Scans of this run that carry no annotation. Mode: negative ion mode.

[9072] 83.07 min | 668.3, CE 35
262.2 (100)
626.1 (91)
447.0 (86)
608.2 (48)
304.2 (48)
263.3 (47)
636.7 (35)
404.7 (30)
201.9 (29)
465.2 (26)
609.6 (25)
611.1 (23)
361.2 (20)
478.2 (19)
406.3 (15)
425.2 (15)
225.9 (14)
621.1 (12)
466.2 (11)
400.1 (10)

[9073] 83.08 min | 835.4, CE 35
599.3 (100)
600.2 (32)
592.0 (15)
602.3 (14)
601.3 (14)
775.2 (13)
340.8 (13)
651.4 (11)
449.0 (9)
343.1 (8)

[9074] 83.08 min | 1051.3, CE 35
668.1 (100)
710.2 (95)
524.8 (71)
668.9 (52)
507.0 (35)
711.1 (34)
728.0 (21)
729.2 (15)
667.5 (15)
670.1 (12)
422.9 (9)
525.8 (9)
671.1 (8)
465.2 (8)
830.5 (7)
730.1 (6)
887.9 (5)
489.1 (5)
712.5 (4)

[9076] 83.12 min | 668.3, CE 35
447.0 (100)
262.0 (88)
448.0 (32)
202.1 (27)
627.2 (20)
307.0 (18)
465.1 (14)
623.8 (14)
405.2 (14)
305.0 (11)
626.3 (9)
303.8 (8)
481.7 (7)
243.8 (6)
262.9 (6)

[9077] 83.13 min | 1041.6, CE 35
857.2 (100)
631.2 (98)
818.7 (7)
667.9 (4)
980.5 (4)
544.9 (4)
964.0 (4)
996.8 (4)
952.9 (4)

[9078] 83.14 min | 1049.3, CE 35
710.1 (100)
668.1 (62)
727.8 (31)
524.9 (21)
1021.6 (13)
560.8 (12)
465.4 (9)
952.3 (8)
608.2 (8)
387.2 (7)
969.1 (6)
464.8 (6)
507.8 (5)
711.0 (5)
728.9 (5)
896.7 (4)
548.1 (4)
828.2 (4)
669.3 (3)

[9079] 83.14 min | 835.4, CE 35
599.3 (100)
600.2 (19)
589.9 (18)
525.4 (7)
340.8 (7)
591.8 (5)
485.4 (5)
766.0 (3)
405.1 (3)
536.1 (2)

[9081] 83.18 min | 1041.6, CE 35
631.2 (100)
857.1 (46)

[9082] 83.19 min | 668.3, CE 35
447.0 (100)
405.1 (94)
626.0 (83)
262.1 (38)
465.3 (30)
609.2 (30)
202.2 (18)
356.8 (16)
303.7 (16)
445.9 (15)
263.2 (14)
627.3 (14)
244.1 (13)
352.8 (6)

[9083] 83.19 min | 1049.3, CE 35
668.0 (100)
710.0 (88)
524.6 (47)
608.2 (27)
727.6 (26)
669.3 (18)
711.4 (16)
609.6 (14)
525.6 (14)
728.9 (13)
321.8 (11)
980.4 (11)
506.7 (5)

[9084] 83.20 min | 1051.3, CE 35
710.1 (100)
668.0 (50)
711.1 (25)
607.9 (16)
524.7 (14)
321.7 (12)
728.2 (10)
669.0 (9)
507.1 (6)
625.7 (6)
712.0 (5)
323.1 (4)
962.1 (4)
525.8 (3)
729.0 (3)

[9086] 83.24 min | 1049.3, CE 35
709.9 (100)
668.2 (77)
727.8 (32)
506.9 (30)
710.6 (22)
524.6 (17)
1029.8 (8)
625.6 (6)
609.3 (6)
826.3 (5)
829.0 (4)

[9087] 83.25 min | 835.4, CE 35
599.4 (100)
600.3 (24)
592.1 (16)
613.7 (8)
373.8 (4)
485.3 (3)

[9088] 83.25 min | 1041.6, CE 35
631.2 (100)
857.3 (94)
997.2 (12)
592.0 (9)
545.0 (6)
649.2 (6)
630.1 (6)
370.3 (6)
587.6 (4)
994.8 (4)

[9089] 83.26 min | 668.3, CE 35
447.1 (100)
262.1 (61)
202.2 (45)
626.3 (27)
609.7 (21)
464.9 (15)
309.1 (14)
305.3 (12)
446.4 (11)
405.5 (10)
345.3 (8)
277.2 (7)
399.3 (6)

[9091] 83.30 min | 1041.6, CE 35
857.2 (100)
631.2 (86)
528.8 (5)
993.6 (5)
545.5 (3)

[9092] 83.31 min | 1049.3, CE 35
710.0 (100)
668.1 (88)
728.0 (35)
506.9 (20)
524.7 (15)
669.1 (10)
609.2 (6)
608.2 (5)
625.5 (4)
345.0 (4)
321.6 (4)
710.8 (3)

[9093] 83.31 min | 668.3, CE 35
262.2 (100)
447.2 (91)
626.3 (35)
405.0 (25)
611.9 (21)
244.0 (20)
610.7 (18)
306.9 (18)
465.4 (16)
405.6 (16)
448.1 (15)
369.0 (15)
483.3 (13)
650.2 (11)
245.0 (10)
466.1 (8)
202.1 (8)
608.9 (6)

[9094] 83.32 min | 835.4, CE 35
599.3 (100)
600.2 (22)
592.0 (15)
601.4 (11)
340.8 (5)
775.5 (4)
464.8 (3)
463.0 (3)
602.8 (3)
649.9 (2)
713.8 (2)

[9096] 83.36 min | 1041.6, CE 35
857.3 (100)
631.2 (69)
1022.0 (3)
545.2 (3)
814.3 (3)
405.0 (3)

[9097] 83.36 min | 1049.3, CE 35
710.1 (100)
668.1 (67)
727.7 (16)
465.1 (13)
625.8 (12)
709.5 (11)
728.6 (8)
507.0 (7)
422.8 (7)
1004.9 (7)
525.1 (6)
969.1 (6)
884.8 (5)
708.2 (5)
524.5 (5)
322.2 (4)
669.4 (3)
970.0 (2)
323.3 (2)
609.2 (2)
934.2 (2)

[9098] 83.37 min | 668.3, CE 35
447.0 (100)
405.0 (42)
262.1 (40)
626.1 (14)
304.2 (11)
219.9 (7)
457.1 (7)
424.6 (6)
609.9 (5)
245.3 (5)
448.3 (5)
202.1 (5)
398.6 (4)
344.4 (4)
259.8 (4)
365.1 (3)
464.8 (3)
459.7 (3)

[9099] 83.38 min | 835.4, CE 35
599.3 (100)
600.4 (30)
601.3 (6)
589.8 (4)
775.3 (3)
762.9 (2)
657.5 (2)

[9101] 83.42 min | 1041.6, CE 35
857.3 (100)
631.4 (65)
1024.1 (6)
924.9 (5)
452.3 (4)
669.1 (4)
671.2 (3)
545.6 (3)
849.1 (2)

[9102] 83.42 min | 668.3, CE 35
447.1 (100)
405.4 (32)
465.5 (31)
626.1 (23)
554.9 (19)
626.9 (18)
244.1 (18)
262.1 (18)
263.1 (16)
398.7 (14)
219.9 (14)
406.2 (12)
366.1 (10)
203.1 (8)
202.2 (7)

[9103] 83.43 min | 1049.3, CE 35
710.0 (100)
668.1 (45)
711.0 (24)
507.1 (17)
669.0 (8)
625.5 (7)
524.5 (7)
728.8 (6)
423.0 (6)
525.1 (6)
941.2 (4)
727.7 (4)

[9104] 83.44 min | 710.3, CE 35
524.9 (100)
507.0 (66)
321.9 (59)
422.8 (50)
464.6 (36)
608.6 (32)
525.8 (29)
405.4 (25)
488.1 (20)
508.0 (17)
626.0 (14)
262.2 (14)
467.2 (10)

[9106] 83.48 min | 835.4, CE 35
599.2 (100)
600.2 (34)
340.9 (11)
775.4 (10)
601.4 (9)
592.0 (7)
776.3 (4)
590.0 (3)
613.5 (3)

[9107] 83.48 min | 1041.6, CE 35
857.5 (100)
631.3 (65)
779.9 (16)

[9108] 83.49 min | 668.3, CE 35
447.0 (100)
608.4 (57)
262.1 (44)
219.7 (18)
276.1 (18)
464.0 (15)
263.3 (8)

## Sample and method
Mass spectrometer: Thermo Scientific LTQ FT
